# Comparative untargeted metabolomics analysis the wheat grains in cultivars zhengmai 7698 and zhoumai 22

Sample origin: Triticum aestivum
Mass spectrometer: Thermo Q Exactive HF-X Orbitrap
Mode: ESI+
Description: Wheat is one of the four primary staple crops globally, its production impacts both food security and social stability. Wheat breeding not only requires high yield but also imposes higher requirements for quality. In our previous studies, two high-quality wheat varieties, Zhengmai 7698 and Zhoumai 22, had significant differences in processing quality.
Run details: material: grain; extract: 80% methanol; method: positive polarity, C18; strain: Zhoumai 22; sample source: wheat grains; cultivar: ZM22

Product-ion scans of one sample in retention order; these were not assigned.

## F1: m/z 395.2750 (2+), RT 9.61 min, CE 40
267.6471 100 | 157.5376 52 | 129.5245 39 | 148.5322 36 |
276.6526 33 | 184.0736 31 | 395.2747 27 | 268.1488 26 |
104.1074 22 | 112.9913 18 | 138.5297 17 | 86.0970 12 |
312.2210 11 | 478.3298 8 | 258.6417 8 | 313.2039 8 |
120.5193 8 | 277.1541 8 | 283.6603 7 | 240.0999 7 |
131.0016 7 | 56.9656 7

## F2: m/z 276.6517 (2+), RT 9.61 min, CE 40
300.9682 100 | 216.5672 70 | 104.1072 60 | 150.0499 58 |
157.5380 52 | 62.4604 43 | 267.6476 43 | 235.1701 37 |
184.0739 36 | 300.9322 34 | 285.2461 32 | 166.1214 30 |
119.0857 29 | 93.0700 29 | 216.6119 29 | 516.7460 26 |
79.0545 26 | 149.5489 25 | 129.5246 24 | 141.0438 24 |
166.6201 23 | 276.6516 23

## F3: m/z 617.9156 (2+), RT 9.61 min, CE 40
95.0860 100 | 93.0703 60 | 121.1014 56 | 109.1016 54 |
599.5042 49 | 107.0859 45 | 135.1170 32 | 119.0857 31 |
133.1015 31 | 105.0703 27 | 123.1169 25 | 91.0547 24 |
131.0856 23 | 145.1012 21 | 97.1016 21 | 149.1329 20 |
147.1171 20 | 600.5057 19 | 525.4656 17 | 161.1327 17 |
339.2919 16 | 337.2730 15

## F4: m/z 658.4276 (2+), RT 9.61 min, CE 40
104.1073 100 | 502.3289 34 | 518.3066 18 | 198.9679 15 |
180.9574 15 | 163.0156 14 | 124.9998 11 | 300.9695 10 |
1212.7404 10 | 184.0733 8 | 814.5348 8 | 162.9466 7 |
319.1940 7 | 1213.7552 6 | 503.3308 5 | 275.2386 5 |
599.5041 5 | 136.9311 5 | 518.8099 5 | 95.0860 5 |
628.8958 5 | 932.5102 5

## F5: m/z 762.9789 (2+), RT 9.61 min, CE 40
184.0734 100 | 185.0770 26 | 125.0000 17 | 186.0779 13 |
762.9754 5 | 515.3140 4 | 300.9683 4

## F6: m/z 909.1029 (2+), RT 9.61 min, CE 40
300.9443 100 | 221.6687 54 | 789.6669 37 | 301.0037 35 |
221.6483 35 | 335.2154 26 | 176.0291 24 | 497.0658 23

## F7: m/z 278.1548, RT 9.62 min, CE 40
213.7517 100 | 213.7764 48 | 213.8271 21 | 213.8015 19 |
69.0484 15 | 91.0403 14 | 86.0811 14

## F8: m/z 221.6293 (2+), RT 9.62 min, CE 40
90.9771 100 | 58.0659 77 | 215.2064 16 | 95.0861 13 |
138.0916 10 | 81.0705 9 | 96.0814 8 | 67.0547 6 |
109.1010 6 | 215.1805 5 | 148.0759 5 | 160.0756 4 |
300.9780 4 | 162.1278 3

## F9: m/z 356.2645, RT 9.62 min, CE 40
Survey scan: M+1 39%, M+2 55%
342.2490 100 | 332.2646 49 | 314.2536 40 | 90.9771 38 |
288.9221 30 | 220.9346 22 | 324.2380 20 | 296.2429 20 |
294.2281 14 | 343.2522 12 | 278.2325 9 | 215.1914 8 |
333.2683 8 | 315.2569 6 | 292.2117 6 | 73.0475 6 |
91.0578 5 | 328.2700 5 | 312.2381 4 | 95.0861 4 |
67.0550 4 | 68.9827 4

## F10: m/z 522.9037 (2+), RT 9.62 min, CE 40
184.0734 100 | 86.0970 15 | 395.2750 11 | 125.0000 11 |
267.6472 7 | 157.5375 7 | 104.1074 6 | 185.0770 5 |
395.7772 5 | 148.5322 4

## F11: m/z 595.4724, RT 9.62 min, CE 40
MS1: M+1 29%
340.2159 100 | 312.2210 68 | 84.9602 38 | 358.2265 14 |
294.2104 12 | 330.2317 11 | 310.2050 5 | 341.2198 4 |
372.2421 3 | 56.9656 3

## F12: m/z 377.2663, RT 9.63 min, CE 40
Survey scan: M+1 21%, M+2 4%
377.2657 100 | 216.1004 2 | 216.0733 1 | 300.9551 1

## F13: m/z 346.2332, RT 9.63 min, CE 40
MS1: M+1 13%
90.9771 100 | 278.2455 9

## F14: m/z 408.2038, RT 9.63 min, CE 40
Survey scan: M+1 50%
278.2456 100 | 279.2491 8 | 152.9471 7 | 170.9578 6 |
90.9770 4 | 300.9856 4 | 300.9420 4

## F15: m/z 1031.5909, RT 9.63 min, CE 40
300.9715 100 | 963.5997 80 | 709.9732 21 | 922.9782 18 |
576.8084 17 | 371.1798 16 | 892.9167 16 | 326.3379 16 |
683.3669 16 | 441.7467 15 | 95.0866 15 | 399.8512 14 |
384.9671 14

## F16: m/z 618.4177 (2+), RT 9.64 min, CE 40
95.0860 100 | 600.5061 72 | 93.0703 63 | 121.1014 49 |
109.1015 49 | 107.0859 44 | 119.0857 33 | 105.0702 33 |
135.1169 32 | 123.1170 25 | 526.4691 25 | 91.0548 24 |
133.1014 24 | 300.9760 23 | 96.0895 22 | 131.0856 21 |
145.1012 20 | 97.1015 19 | 490.2845 19 | 544.4788 18 |
149.1329 16 | 490.7888 15

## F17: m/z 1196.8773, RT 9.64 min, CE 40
300.9591 100 | 300.9087 34 | 337.2722 26 | 712.9384 22 |
653.8216 18 | 301.0245 17 | 819.9482 16 | 193.9836 16 |
102.8591 15

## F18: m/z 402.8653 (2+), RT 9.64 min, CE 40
275.2368 100 | 402.8649 56 | 165.6194 42 | 156.6117 32 |
275.7385 32 | 284.2420 17 | 174.6248 17 | 387.2855 16 |
371.2558 15 | 147.6088 9 | 149.5460 8 | 291.2501 8 |
166.1213 6 | 312.2213 6 | 387.7870 5 | 284.7435 5 |
157.1156 4 | 256.2635 4 | 240.1584 4 | 276.2407 4 |
295.7509 4 | 172.6272 3

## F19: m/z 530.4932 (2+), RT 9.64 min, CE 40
402.8651 100 | 275.2371 85 | 403.3667 38 | 165.6196 34 |
156.6143 32 | 275.7389 19 | 284.2423 18 | 174.6249 16 |
499.1751 9 | 147.6091 8 | 291.2497 7 | 312.2209 5 |
198.9745 5 | 284.7441 5 | 166.1209 4 | 502.3301 4 |
321.2297 4 | 256.2639 3 | 104.1074 3 | 172.6272 3 |
157.1155 3 | 423.3776 3

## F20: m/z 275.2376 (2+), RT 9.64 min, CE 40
275.2371 100 | 165.6196 49 | 156.6144 26 | 174.6248 26 |
284.2422 19 | 291.2496 10 | 166.1213 8 | 56.9656 7 |
147.6091 6 | 300.9633 6 | 258.6420 5 | 312.2202 5 |
172.6275 5 | 284.7434 4 | 149.5498 4 | 175.1266 4 |
157.1158 4 | 256.2641 4 | 163.6216 4 | 90.9770 3 |
295.7505 3 | 183.6307 3

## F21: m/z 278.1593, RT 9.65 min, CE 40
218.0978 100 | 117.2059 14 | 63.4787 13 | 181.5250 12 |
71.3645 12 | 56.1447 12 | 120.6351 12 | 168.7057 11 |
69.6317 11 | 56.7616 11

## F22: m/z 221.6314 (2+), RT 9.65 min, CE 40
90.9771 100 | 58.0659 63 | 95.0859 12 | 138.0913 9 |
96.0813 8 | 81.0705 7 | 67.0549 6 | 109.1013 5 |
148.0752 4 | 162.1277 4 | 218.0907 4 | 160.0759 3

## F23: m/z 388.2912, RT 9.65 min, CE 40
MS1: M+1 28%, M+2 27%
342.2490 100 | 360.2594 96 | 332.2646 37 | 314.2538 33 |
343.2508 17 | 356.1890 17 | 324.2384 16 | 296.2433 16 |
361.2622 15 | 356.2638 11 | 374.2755 10 | 294.2283 8 |
333.2670 6 | 312.2386 6 | 278.2329 6 | 315.2579 5 |
292.2123 4 | 89.9642 4 | 325.2403 4 | 104.1073 3 |
328.1962 3 | 300.9847 3

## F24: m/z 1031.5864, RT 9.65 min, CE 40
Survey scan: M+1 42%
213.8067 100 | 963.5946 43 | 300.9669 32 | 213.7813 21 |
521.3024 8 | 683.3593 8 | 487.9930 7 | 725.9587 6 |
210.7939 6 | 194.2326 6

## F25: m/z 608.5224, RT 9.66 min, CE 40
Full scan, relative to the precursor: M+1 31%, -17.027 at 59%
353.2660 100 | 213.9440 41 | 437.2042 20 | 213.9701 19 |
278.2455 14 | 300.9652 14 | 184.0738 7 | 104.1071 6 |
201.0121 4 | 363.9157 4 | 200.9520 4 | 212.1212 4 |
64.9781 3 | 171.7950 3 | 67.0414 3 | 65.8820 3

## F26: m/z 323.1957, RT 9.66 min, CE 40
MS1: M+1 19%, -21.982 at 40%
323.1957 100 | 275.2366 1 | 300.9781 1 | 275.7393 1

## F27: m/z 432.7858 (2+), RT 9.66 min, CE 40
432.7854 100 | 157.5375 50 | 129.5245 31 | 184.0735 27 |
313.2053 27 | 148.5322 24 | 478.3289 23 | 104.1074 22 |
267.6471 20 | 86.0969 14 | 138.5296 14 | 112.9913 14 |
276.6523 9 | 313.2717 9 | 295.1943 7 | 240.0994 7 |
131.0019 7 | 369.2303 7 | 331.2156 7 | 125.0000 6 |
218.0984 6 | 120.5194 6

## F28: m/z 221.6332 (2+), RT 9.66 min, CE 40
90.9772 100 | 58.0659 56 | 213.7868 20 | 95.0862 9 |
138.0914 8 | 81.0703 8 | 96.0814 7 | 109.1020 5 |
300.9681 5 | 148.0758 4 | 67.0548 4

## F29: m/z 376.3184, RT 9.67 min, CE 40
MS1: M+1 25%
376.3190 100 | 344.2090 7 | 88.9531 6 | 316.2142 5 |
300.9739 2 | 362.2187 1 | 334.2237 1 | 345.2104 1 |
314.1986 1 | 344.2514 1 | 298.2047 1

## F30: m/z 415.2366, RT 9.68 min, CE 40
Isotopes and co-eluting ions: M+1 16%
313.2050 100 | 415.2341 31 | 331.2156 31 | 295.1947 23 |
369.2314 18 | 56.9656 18 | 327.2209 8 | 314.2084 8 |
131.0018 4 | 119.0859 4 | 149.0123 3 | 112.9915 3 |
332.2191 3

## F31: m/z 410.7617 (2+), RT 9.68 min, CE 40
319.1945 100 | 502.3294 72 | 337.2050 69 | 86.0970 43 |
503.3326 18 | 267.6473 16 | 163.0157 16 | 320.1982 15 |
125.0000 14 | 395.2758 12 | 184.0736 12 | 157.5376 12 |
338.2086 11 | 351.2196 9 | 339.2210 8 | 504.3442 8 |
81.0705 8 | 216.0132 7 | 148.5323 7 | 129.5244 7 |
180.9577 7 | 71.0736 6

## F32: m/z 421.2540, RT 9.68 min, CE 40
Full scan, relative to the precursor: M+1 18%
90.9771 100 | 353.2663 55 | 214.1065 21 | 80.9486 10 |
214.1326 9 | 216.9221 9 | 300.9558 7 | 354.2692 6 |
403.3154 5 | 407.2795 5 | 226.9515 5 | 97.0260 3 |
95.0859 3

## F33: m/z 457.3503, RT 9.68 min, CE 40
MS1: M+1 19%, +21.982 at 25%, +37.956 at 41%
457.3498 100 | 214.1239 2 | 214.0879 2 | 261.1317 1 |
217.0900 1 | 300.9446 1 | 217.0697 1

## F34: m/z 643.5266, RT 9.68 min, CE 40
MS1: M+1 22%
643.5270 100 | 300.9630 4 | 104.1075 2 | 636.2304 1 |
59.9742 1 | 107.9780 1 | 143.8965 1

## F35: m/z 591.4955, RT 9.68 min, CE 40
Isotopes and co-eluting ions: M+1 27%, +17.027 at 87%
591.4974 100 | 300.9461 2 | 300.9888 1 | 104.1073 1 |
81.0706 1 | 95.0859 1

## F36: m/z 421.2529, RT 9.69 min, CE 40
90.9772 100 | 353.2665 59 | 214.0174 34 | 80.9486 13 |
216.9231 12 | 407.2813 11 | 300.9709 9 | 226.9517 8 |
354.2689 7 | 403.3178 6 | 67.0547 4 | 81.0706 4 |
97.0266 3 | 158.9655 3

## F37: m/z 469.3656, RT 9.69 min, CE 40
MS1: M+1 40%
469.3708 100 | 300.9660 4 | 232.9295 2 | 250.9384 1 |
158.9283 1 | 437.2138 1 | 329.1720 1 | 135.0035 1 |
84.9603 1 | 90.9772 1 | 425.2039 1

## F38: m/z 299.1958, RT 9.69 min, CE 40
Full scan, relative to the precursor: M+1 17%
299.1956 100 | 216.1131 2 | 104.1071 1 | 184.0734 1 |
112.9911 1 | 282.2793 1 | 217.0809 1 | 268.1492 1 |
56.9655 1 | 57.0705 1 | 217.0615 1 | 216.1462 1 |
282.9910 1 | 217.1010 1 | 86.0969 1 | 285.1709 1

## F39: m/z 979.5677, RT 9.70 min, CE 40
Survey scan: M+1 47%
979.5729 100 | 218.0979 13 | 319.1941 7 | 337.2025 7 |
717.3307 5 | 300.9609 3 | 699.3272 3 | 108.8440 3 |
523.2579 3 | 158.9955 2 | 677.6696 2 | 361.1977 2 |
131.0003 2 | 368.8044 2 | 176.8173 2 | 122.8826 2

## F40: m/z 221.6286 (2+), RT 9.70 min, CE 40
90.9771 100 | 58.0659 38 | 138.0913 8 | 216.8095 7 |
96.0811 5 | 95.0860 5 | 81.0705 4

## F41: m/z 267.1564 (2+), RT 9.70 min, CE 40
267.1563 100 | 157.5377 75 | 129.5245 56 | 148.5321 48 |
184.0736 41 | 104.1074 31 | 138.5297 24 | 112.9913 22 |
258.6418 18 | 276.6523 16 | 164.5455 15 | 86.0970 14 |
131.0015 12 | 56.9655 12 | 120.5192 11 | 57.0706 10 |
313.2040 10 | 300.9547 9 | 210.9684 9 | 240.0990 8 |
71.0862 7 | 180.9578 7

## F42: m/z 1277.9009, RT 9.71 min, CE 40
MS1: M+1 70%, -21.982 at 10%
184.0734 100 | 782.5688 27 | 125.0000 21 | 496.3399 18 |
104.1074 15 | 1277.9016 11 | 98.9846 4

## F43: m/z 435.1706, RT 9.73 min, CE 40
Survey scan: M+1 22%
299.1959 100 | 90.9772 24 | 367.1833 13 | 300.1992 8 |
300.9795 4

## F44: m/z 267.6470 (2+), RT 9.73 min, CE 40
157.5375 100 | 267.6471 85 | 129.5244 73 | 148.5321 58 |
184.0733 50 | 104.1073 39 | 138.5295 33 | 112.9914 25 |
164.5456 22 | 276.6525 22 | 215.3124 18 | 258.6414 17 |
86.0969 17 | 131.0017 16 | 120.5193 15 | 57.0707 14 |
313.2046 13 | 56.9657 12 | 136.0619 11 | 180.9574 11 |
124.9996 10 | 240.0995 9

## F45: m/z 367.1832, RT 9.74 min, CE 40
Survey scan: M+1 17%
299.1959 100 | 339.2404 40 | 84.9603 18 | 321.2297 9 |
90.9772 8 | 337.2243 7 | 300.1998 6 | 319.2127 4 |
56.9655 3

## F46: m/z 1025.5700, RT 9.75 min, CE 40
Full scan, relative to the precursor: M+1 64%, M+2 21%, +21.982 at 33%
717.3397 100 | 319.1935 90 | 337.2034 52 | 300.9854 49 |
293.0547 33 | 98.9754 31 | 300.9318 25 | 523.2571 22 |
979.5571 21 | 112.9912 19 | 158.9966 17 | 321.0478 16 |
131.0012 15 | 361.2090 15 | 183.8952 14 | 455.1050 14 |
711.1146 14 | 110.9763 14 | 261.0298 14 | 321.2096 13 |
637.0259 13 | 74.8991 12

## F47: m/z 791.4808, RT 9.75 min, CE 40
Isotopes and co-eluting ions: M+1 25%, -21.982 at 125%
198.9745 100 | 791.4781 56 | 184.0736 12 | 124.9377 9 |
216.9849 7 | 176.9931 7 | 300.9819 5 | 461.2019 4 |
86.0968 4 | 437.2042 3

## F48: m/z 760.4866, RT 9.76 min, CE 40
184.0732 100 | 86.0969 20 | 125.0000 16 | 60.0815 4 |
124.9377 4

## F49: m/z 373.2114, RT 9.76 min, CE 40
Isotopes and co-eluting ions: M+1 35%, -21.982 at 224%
373.2116 100 | 90.9772 16 | 305.2646 9 | 313.2244 3 |
73.0477 2 | 341.2205 2 | 359.0282 2 | 91.0579 2 |
331.2338 2 | 84.9604 1 | 300.9560 1 | 215.7645 1 |
360.0292 1 | 357.0663 1 | 295.2125 1

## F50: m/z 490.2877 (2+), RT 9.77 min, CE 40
490.2867 100 | 350.2575 69 | 350.1672 58 | 319.1945 41 |
337.2050 26 | 350.6686 21 | 313.2052 12 | 98.9758 9 |
131.0016 9 | 112.0284 9 | 95.0860 9 | 81.0705 8 |
170.9966 8 | 149.0122 7 | 320.1977 6 | 223.0491 6 |
97.0289 6 | 110.9757 6 | 85.0289 6 | 231.1432 6 |
158.9966 6 | 295.1943 5

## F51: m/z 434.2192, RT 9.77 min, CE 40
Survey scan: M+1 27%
304.2613 100 | 299.1959 53 | 90.9772 10 | 305.2649 10 |
367.1830 6 | 86.0970 5 | 152.9475 4 | 184.0737 4 |
314.2766 3 | 170.9582 3

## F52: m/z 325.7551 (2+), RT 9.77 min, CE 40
325.7551 100 | 62.0608 52 | 131.0017 36 | 149.0122 32 |
338.2366 30 | 313.2051 26 | 57.0707 24 | 206.6405 24 |
56.9656 22 | 311.1893 20 | 293.1790 12 | 71.0862 12 |
282.2794 12 | 412.2733 11 | 69.0706 11 | 83.0861 11 |
95.0860 10 | 213.9084 10 | 331.2155 8 | 81.0705 8 |
85.1017 7 | 320.2263 7

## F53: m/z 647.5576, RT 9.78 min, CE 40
366.2315 100 | 338.2366 83 | 647.5623 39 | 84.9602 19 |
320.2262 19 | 336.2211 16 | 318.2104 9 | 367.2356 9 |
339.2397 6 | 356.2471 4

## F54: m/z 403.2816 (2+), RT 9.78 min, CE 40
403.2806 100 | 371.2675 13 | 90.9770 10 | 214.6326 9 |
214.5933 7 | 321.2273 6 | 62.9824 5 | 221.6581 4 |
343.2317 4 | 502.3297 4 | 334.9144 4 | 214.6662 3 |
221.6356 3 | 86.0970 3 | 64.9779 3 | 220.9352 3 |
333.2498 2 | 300.9833 2 | 322.2319 2 | 221.6788 2 |
372.2635 2 | 205.7989 2

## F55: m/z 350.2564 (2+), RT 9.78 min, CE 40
350.2568 100 | 313.2049 24 | 112.0284 17 | 131.0016 17 |
231.1431 15 | 322.2592 13 | 57.0707 13 | 149.0122 13 |
340.2700 9 | 295.1948 9 | 223.0491 9 | 71.0862 8 |
368.2650 8 | 387.2415 6 | 331.2151 6 | 56.9656 6 |
320.2435 5 | 95.0860 5 | 85.1017 5 | 319.1940 4 |
314.2086 4 | 336.2206 3

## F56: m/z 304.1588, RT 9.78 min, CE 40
214.2721 100 | 300.9570 82

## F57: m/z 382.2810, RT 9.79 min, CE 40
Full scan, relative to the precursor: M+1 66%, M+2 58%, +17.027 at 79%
350.2543 100 | 322.2594 68 | 340.2701 62 | 368.2653 62 |
354.2096 48 | 320.2440 24 | 351.2570 15 | 382.2763 13 |
323.2622 9 | 341.2723 9 | 369.2687 9 | 89.9642 8 |
72.9379 8 | 318.2291 8 | 214.8607 7 | 304.2492 6 |
352.1933 6 | 338.2564 6 | 302.2342 6 | 355.2130 5 |
354.2875 5 | 222.1350 4

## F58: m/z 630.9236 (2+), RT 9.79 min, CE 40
350.2554 100 | 322.2591 57 | 340.2703 49 | 368.2650 48 |
490.2875 21 | 320.2440 19 | 304.2488 8 | 490.7889 8 |
382.2787 7 | 300.9490 7 | 350.1689 5 | 313.2049 5 |
354.2856 5 | 319.1946 5 | 338.2531 4 | 302.2338 4 |
337.2040 4 | 112.0284 4 | 131.0015 4 | 318.2274 3 |
386.2751 3 | 710.1008 3

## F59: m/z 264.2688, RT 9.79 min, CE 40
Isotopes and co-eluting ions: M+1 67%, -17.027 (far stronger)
69.0705 100 | 83.0860 86 | 95.0858 84 | 81.0704 76 |
97.1015 72 | 55.0549 72 | 247.2419 68 | 264.2684 59 |
67.0549 46 | 109.1014 46 | 135.1167 45 | 121.1012 42 |
93.0703 37 | 57.0706 31 | 149.1324 29 | 111.1170 27 |
97.0652 27 | 107.0858 27 | 79.0548 23 | 111.0807 22 |
123.1169 19 | 71.0862 18

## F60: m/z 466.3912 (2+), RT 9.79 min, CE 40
325.7549 100 | 326.2568 33 | 131.0016 21 | 338.2366 16 |
149.0122 13 | 313.2049 13 | 466.3926 9 | 320.2262 5 |
206.6404 5 | 71.0862 5 | 295.1945 5 | 169.6221 4 |
282.2787 4 | 95.0860 4 | 85.1017 3 | 301.2531 3
